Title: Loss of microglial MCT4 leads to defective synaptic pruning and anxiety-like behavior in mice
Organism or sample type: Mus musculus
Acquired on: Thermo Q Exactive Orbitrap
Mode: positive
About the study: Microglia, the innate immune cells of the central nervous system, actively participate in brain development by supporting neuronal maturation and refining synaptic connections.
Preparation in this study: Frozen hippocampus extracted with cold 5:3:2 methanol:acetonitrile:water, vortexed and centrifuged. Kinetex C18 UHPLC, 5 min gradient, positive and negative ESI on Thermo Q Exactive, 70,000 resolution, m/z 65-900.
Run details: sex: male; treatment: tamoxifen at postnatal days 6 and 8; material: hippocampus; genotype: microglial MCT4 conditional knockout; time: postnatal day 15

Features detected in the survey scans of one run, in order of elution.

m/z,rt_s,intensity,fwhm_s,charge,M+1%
188.979,228,3.4e5,2,-,-
466.705,228,3.3e5,2,-,-
69.994,228,3.2e5,2,-,-
428.269,228,3.0e5,3,-,-
100.957,228,2.8e5,1,-,-
126.956,228,2.7e5,3,-,-
415.261,228,2.7e5,5,-,-
392.259,228,2.6e5,4,-,-
313.929,228,2.6e5,5,-,-
184.018,228,2.5e5,3,-,-
112.956,228,2.4e5,1,-,-
414.254,228,2.4e5,3,-,-
113.959,228,2.3e5,3,-,-
461.872,228,2.2e5,2,-,-
476.846,228,2.0e5,1,-,-
117.028,228,2.0e5,5,-,-
155.974,228,2.0e5,6,-,-
501.233,228,1.9e5,1,-,-
211.011,228,1.9e5,4,-,-
121.023,228,1.8e5,2,-,-
92.503,228,1.8e5,3,-,-
192.062,228,1.6e5,4,-,-
69.495,228,1.4e5,3,-,-
188.958,228,5.7e5,2,-,-
90.005,228,5.7e5,3,-,-
82.022,228,5.3e5,1,-,-
174.002,228,5.0e5,1,-,-
94.545,228,3.6e5,2,-,-
134.530,228,3.4e5,2,-,-
94.547,228,3.3e5,1,-,-
123.545,228,3.3e5,6,-,-
234.460,228,3.0e5,2,-,-
197.001,228,3.0e5,5,-,-
472.734,228,2.4e5,3,-,-
142.960,228,2.4e5,4,-,-
70.493,228,1.9e5,4,-,-
211.004,228,1.8e5,4,-,-
163.491,228,4.7e5,3,-,-
298.274,228,2.7e5,4,-,-
67.996,228,2.5e5,6,-,-
189.490,228,2.0e5,5,-,-
197.014,228,1.6e5,6,-,-
120.026,228,3.1e5,3,-,-
143.061,228,2.9e5,3,-,-
493.247,228,2.2e5,2,-,-
230.889,229,2.7e5,3,-,-
106.029,229,2.4e5,6,-,-
288.641,229,2.0e5,4,-,-
401.246,229,2.0e5,4,-,-
336.909,229,1.8e5,3,-,-
169.017,229,1.2e5,5,-,-
153.998,229,5.0e5,5,-,-
114.964,229,4.5e5,7,-,-
115.964,229,4.3e5,3,-,-
209.043,229,4.2e5,7,-,-
115.016,229,3.9e5,2,-,-
299.633,229,3.9e5,3,-,-
127.967,229,3.9e5,3,-,-
310.162,229,3.2e5,3,-,-
157.994,229,2.9e5,1,-,-
104.532,229,2.7e5,3,-,-
296.971,229,2.6e5,2,-,-
83.517,229,2.5e5,6,-,-
139.992,229,2.3e5,3,-,-
176.498,229,2.1e5,2,-,-
424.777,229,2.1e5,4,-,-
478.330,229,2.0e5,5,-,-
237.020,229,1.8e5,5,-,-
89.002,229,1.8e5,5,-,-
415.763,229,1.6e5,4,-,-
169.009,229,1.4e5,2,-,-
394.743,229,1.4e5,2,-,-
79.018,229,1.1e5,3,-,-
77.999,229,5.4e5,13,-,-
175.492,229,4.2e5,4,-,-
185.024,229,4.1e5,8,-,-
113.036,229,3.4e5,3,-,-
321.885,229,3.0e5,3,-,-
82.019,229,2.0e5,7,-,-
103.034,229,2.0e5,3,-,-
194.975,229,1.8e5,8,-,-
125.530,229,1.8e5,4,-,-
109.516,229,1.7e5,5,-,-
80.050,229,1.6e5,5,-,-
255.944,229,1.5e5,3,-,-
277.860,229,1.3e5,4,-,-
141.953,229,1.2e5,2,-,-
786.601,229,1.0e5,2,-,-
112.518,230,3.6e5,5,-,-
810.601,230,1.3e5,3,-,-
116.015,230,2.5e5,5,-,-
91.508,230,1.4e5,4,-,-
386.256,230,8.6e4,2,-,-
72.937,230,5.4e5,6,-,-
150.996,230,5.4e5,6,-,-
89.010,230,4.4e5,3,-,-
140.952,230,4.3e5,7,-,-
133.993,230,3.2e5,4,-,-
410.762,230,3.1e5,5,-,-
193.504,230,3.1e5,3,-,-
341.924,230,2.6e5,7,-,-
316.892,230,2.6e5,3,-,-
73.532,230,2.4e5,7,-,-
308.858,230,2.0e5,4,-,-
401.727,230,1.9e5,5,-,-
398.762,230,1.9e5,4,-,-
110.054,230,1.5e5,5,-,-
783.571,230,1.5e5,3,-,-
524.371,230,1.5e5,3,-,-
170.981,230,1.5e5,4,-,-
219.976,230,1.4e5,4,-,-
116.107,230,1.0e5,10,-,-
171.006,231,5.7e5,6,-,-
302.914,231,5.3e5,3,-,-
211.988,231,4.7e5,4,-,-
247.943,231,4.5e5,6,-,-
124.957,231,3.6e5,6,-,-
400.271,231,3.5e5,4,-,-
168.999,231,3.0e5,5,-,-
304.911,231,1.9e5,5,-,-
242.022,231,1.7e5,5,-,-
310.855,231,1.5e5,2,-,-
133.927,231,1.4e5,5,-,-
184.037,231,1.3e5,6,-,-
544.339,231,1.2e5,3,-,-
80.988,231,7.6e4,4,-,-
190.979,231,4.0e5,7,-,-
103.037,231,3.9e5,6,-,-
217.979,231,2.7e5,6,-,-
111.537,231,2.1e5,7,-,-
140.015,231,1.9e5,7,-,-
148.061,231,1.9e5,10,-,-
126.005,231,1.8e5,7,-,-
291.647,231,1.7e5,5,-,-
161.495,231,1.7e5,4,-,-
218.978,231,1.6e5,3,-,-
311.633,231,1.4e5,4,-,-
198.011,231,1.3e5,4,-,-
212.986,231,1.3e5,3,-,-
131.930,231,3.6e5,5,-,-
119.523,231,3.6e5,4,-,-
170.961,231,3.4e5,5,-,-
221.994,231,1.6e5,5,-,-
166.004,231,1.5e5,6,-,-
126.990,231,1.5e5,5,-,-
249.939,231,1.4e5,4,-,-
182.962,231,1.3e5,10,-,-
325.920,231,1.2e5,9,-,-
354.932,231,1.1e5,11,-,-
192.022,232,3.0e5,6,-,-
119.014,232,2.1e5,8,-,-
102.066,232,2.0e5,4,-,-
193.007,232,1.1e5,5,-,-
82.537,232,2.5e5,3,-,-
104.107,232,1.1e5,3,-,-
190.958,232,7.5e4,4,-,-
91.028,232,3.3e5,13,-,-
102.030,233,4.6e5,3,-,-
275.938,233,2.3e5,6,-,-
196.994,233,1.3e5,5,-,-
134.045,233,1.2e5,6,-,-
143.959,233,1.0e5,2,-,-
200.008,233,6.5e4,3,-,-
102.038,233,5.8e5,3,-,-
183.986,233,3.6e5,8,-,-
224.988,233,2.3e5,5,-,-
94.547,233,2.2e5,2,-,-
137.038,233,2.0e5,6,-,-
176.953,233,1.3e5,5,-,-
162.984,233,1.3e5,4,-,-
110.034,233,1.2e5,3,-,-
125.038,233,1.2e5,3,-,-
69.495,233,1.0e5,4,-,-
98.016,233,8.6e4,11,-,-
230.890,233,8.1e4,1,-,-
173.030,233,5.9e5,9,-,-
145.035,233,5.8e5,16,-,-
116.524,233,5.7e5,6,-,-
151.006,233,3.7e5,11,-,-
182.978,233,2.8e5,3,-,-
193.989,233,1.9e5,9,-,-
156.984,233,1.4e5,5,-,-
85.067,233,1.4e5,7,-,-
131.024,233,1.3e5,3,-,-
119.037,233,1.2e5,2,-,-
169.009,233,1.1e5,3,-,-
159.989,233,1.0e5,3,-,-
100.513,233,9.0e4,4,-,-
130.050,233,8.6e4,8,-,-
108.524,233,7.4e4,3,-,-
94.547,234,1.6e5,3,-,-
201.991,234,6.1e4,5,-,-
133.033,234,2.2e5,3,-,-
202.509,234,8.8e4,2,-,-
207.502,234,8.4e4,3,-,-
184.018,234,6.1e4,4,-,-
112.520,234,4.6e5,6,-,-
200.033,234,1.7e5,13,-,-
89.002,234,1.4e5,1,-,-
127.045,234,1.0e5,7,-,-
132.004,234,9.3e4,8,-,-
468.308,234,7.8e4,3,-,-
159.084,234,6.2e4,2,-,-
151.996,234,6.2e4,4,-,-
130.492,235,1.5e5,2,-,-
142.027,235,1.1e5,12,-,-
106.046,235,7.0e4,3,-,-
100.957,235,5.8e4,2,-,-
92.503,235,9.1e4,2,-,-
186.987,236,7.8e4,12,-,-
184.074,236,6.8e4,4,-,-
154.975,236,6.7e4,4,-,-
87.004,236,5.9e4,3,-,-
112.956,236,5.0e4,2,-,-
182.022,236,5.7e4,3,-,-
91.006,237,6.1e5,1,-,-
159.986,237,4.5e4,4,-,-
113.960,237,1.3e5,5,-,-
122.543,237,1.1e5,4,-,-
165.994,237,1.1e5,15,-,-
131.023,237,8.8e4,8,-,-
111.016,237,8.0e4,3,-,-
196.007,237,6.5e4,3,-,-
193.007,237,5.9e4,4,-,-
161.495,237,5.8e4,3,-,-
115.964,237,4.2e5,11,-,-
294.000,237,1.7e5,12,-,-
134.081,237,1.2e5,8,-,-
275.960,237,1.1e5,16,-,-
147.984,237,8.7e4,13,-,-
226.050,237,8.3e4,4,-,-
99.514,237,6.7e4,5,-,-
249.939,237,6.4e4,4,-,-
184.486,237,5.4e4,2,-,-
110.041,237,5.4e4,4,-,-
89.003,237,5.3e4,3,-,-
194.118,238,2.5e5,12,-,-
172.038,238,1.3e5,8,-,-
113.960,238,1.1e5,5,-,-
155.011,238,7.6e4,4,-,-
653.982,238,7.5e4,3,-,-
230.962,238,7.4e4,10,-,-
170.981,238,7.2e4,3,-,-
232.961,238,6.9e4,2,-,-
82.022,238,3.9e5,4,-,-
159.006,238,1.4e5,11,-,-
155.001,238,1.1e5,3,-,-
124.041,238,8.9e4,3,-,-
133.033,239,1.4e5,4,-,-
156.508,239,1.0e5,8,-,-
112.037,239,4.4e4,2,-,-
117.066,239,1.1e5,16,-,-
185.008,239,5.8e4,4,-,-
173.078,239,5.3e4,3,-,-
100.051,239,4.6e4,2,-,-
183.102,239,4.5e4,4,-,-
542.654,240,7.4e4,3,-,-
143.061,240,6.2e4,3,-,-
714.726,240,6.0e4,2,-,-
90.507,241,6.1e5,4,-,-
112.520,241,3.4e5,5,-,-
110.035,241,6.4e4,5,-,-
73.532,241,1.0e5,18,-,-
186.118,241,7.8e4,14,-,-
247.965,241,5.0e4,3,-,-
291.998,241,8.5e4,13,-,-
123.551,241,8.0e4,12,-,-
221.017,241,7.7e4,12,-,-
83.039,241,6.2e4,5,-,-
252.944,241,4.7e4,3,-,-
99.055,242,4.6e4,3,-,-
126.006,242,9.8e4,5,-,-
651.184,242,9.3e4,2,-,-
126.537,242,8.8e4,3,-,-
109.989,242,6.6e4,7,-,-
144.957,242,6.3e4,1,-,-
188.979,242,9.2e4,3,-,-
99.514,242,5.4e4,4,-,-
193.007,242,5.3e4,3,-,-
172.153,242,5.2e4,21,-,-
82.022,242,3.3e5,2,-,-
293.000,242,7.0e4,6,-,-
200.985,242,6.5e4,9,-,-
173.079,242,5.2e4,2,-,-
212.012,243,2.4e5,18,-,-
119.037,243,1.4e5,5,-,-
167.020,243,8.6e4,3,-,-
166.004,243,6.9e4,7,-,-
169.017,243,4.7e4,4,-,-
83.063,243,6.1e5,5,1,12
140.011,243,3.4e5,16,-,-
138.496,243,3.1e5,17,-,-
207.985,243,2.9e5,14,-,-
139.024,243,1.1e5,3,-,-
94.065,243,9.8e4,13,-,-
348.071,243,9.6e4,12,-,-
155.003,243,9.2e4,8,-,-
182.022,243,6.4e4,5,-,-
184.486,243,6.0e4,5,-,-
313.947,243,5.2e4,3,-,-
72.937,243,2.1e5,4,-,-
168.484,243,1.8e5,7,-,-
161.050,243,1.1e5,8,-,-
140.068,243,9.4e4,10,-,-
170.981,243,9.2e4,3,-,-
124.059,243,8.7e4,20,-,-
260.011,243,8.6e4,6,-,-
181.503,243,6.8e4,3,-,-
243.017,243,6.7e4,3,-,-
129.952,243,6.7e4,17,-,-
325.921,243,6.0e4,4,-,-
114.517,243,5.8e4,9,-,-
73.065,243,5.0e4,3,-,-
199.181,243,4.9e4,8,-,-
182.978,244,1.4e5,6,-,-
231.971,244,7.6e4,14,-,-
242.983,244,7.3e4,12,-,-
110.052,244,5.7e4,4,-,-
131.011,244,4.3e4,8,-,-
129.959,244,6.8e4,6,-,-
122.552,244,6.1e4,4,-,-
155.003,244,5.9e4,11,-,-
125.972,245,5.7e4,6,-,-
111.522,245,4.5e5,6,-,-
190.993,245,2.2e5,16,-,-
130.509,245,1.8e5,12,-,-
225.987,245,1.1e5,13,-,-
176.499,245,5.9e4,6,-,-
144.024,245,5.5e4,4,-,-
197.993,245,4.0e5,14,-,-
82.022,245,3.1e5,4,-,-
189.980,245,1.6e5,15,-,-
172.996,245,8.6e4,3,-,-
139.023,245,7.4e4,2,-,-
191.978,245,7.3e4,11,-,-
181.029,245,5.6e4,8,-,-
187.004,245,5.5e4,2,-,-
132.004,245,5.4e4,3,-,-
87.044,245,4.1e4,2,-,-
299.913,246,2.5e5,9,-,-
112.520,246,2.3e5,6,-,-
72.937,246,2.3e5,4,-,-
102.030,246,2.2e5,2,-,-
182.978,246,1.4e5,3,-,-
94.547,246,9.3e4,1,-,-
103.034,246,8.4e4,7,-,-
294.863,246,6.6e4,14,-,-
237.955,246,6.3e4,11,-,-
188.979,246,5.4e4,3,-,-
313.946,246,5.3e4,5,-,-
100.033,246,7.4e4,4,-,-
247.965,246,5.0e4,6,-,-
183.982,246,6.7e4,6,-,-
90.507,247,3.9e5,2,-,-
88.509,247,3.8e5,9,-,-
110.031,247,5.4e4,7,-,-
118.032,247,3.6e4,2,-,-
214.004,247,4.7e5,15,-,-
277.965,247,3.6e5,15,-,-
147.971,247,1.8e5,10,-,-
123.545,247,6.8e4,4,-,-
230.983,247,6.6e4,14,-,-
82.019,247,5.8e4,12,-,-
142.992,247,5.0e4,8,-,-
214.987,247,3.4e4,2,-,-
200.991,247,2.5e5,12,-,-
105.954,247,6.5e4,7,-,-
173.079,247,5.4e4,3,-,-
173.957,247,5.0e4,7,-,-
189.959,247,4.6e4,4,-,-
230.962,247,3.8e4,2,-,-
110.029,248,7.6e4,8,-,-
68.993,249,4.6e5,3,-,-
111.541,249,3.7e5,4,-,-
150.014,249,3.6e4,5,-,-
156.976,249,6.5e4,10,-,-
125.060,249,3.6e4,2,-,-
304.892,249,3.9e5,17,-,-
154.985,249,3.2e5,3,-,-
135.992,249,2.8e5,13,-,-
127.967,249,2.7e5,15,-,-
162.998,249,2.4e5,19,-,-
126.956,249,2.0e5,17,-,-
167.982,249,1.7e5,13,-,-
303.058,249,1.2e5,18,-,-
182.978,249,1.0e5,5,-,-
316.915,249,9.1e4,5,-,-
275.889,249,7.4e4,10,-,-
167.006,249,6.8e4,1,-,-
302.897,249,6.2e4,3,-,-
236.957,249,6.2e4,5,-,-
258.983,249,6.1e4,8,-,-
404.816,249,5.9e4,5,-,-
172.994,249,5.6e4,8,-,-
126.006,249,5.6e4,2,-,-
211.004,249,4.7e4,3,-,-
139.497,249,3.9e4,7,-,-
115.964,250,2.9e5,2,-,-
217.999,250,1.9e5,9,-,-
209.970,250,1.4e5,15,-,-
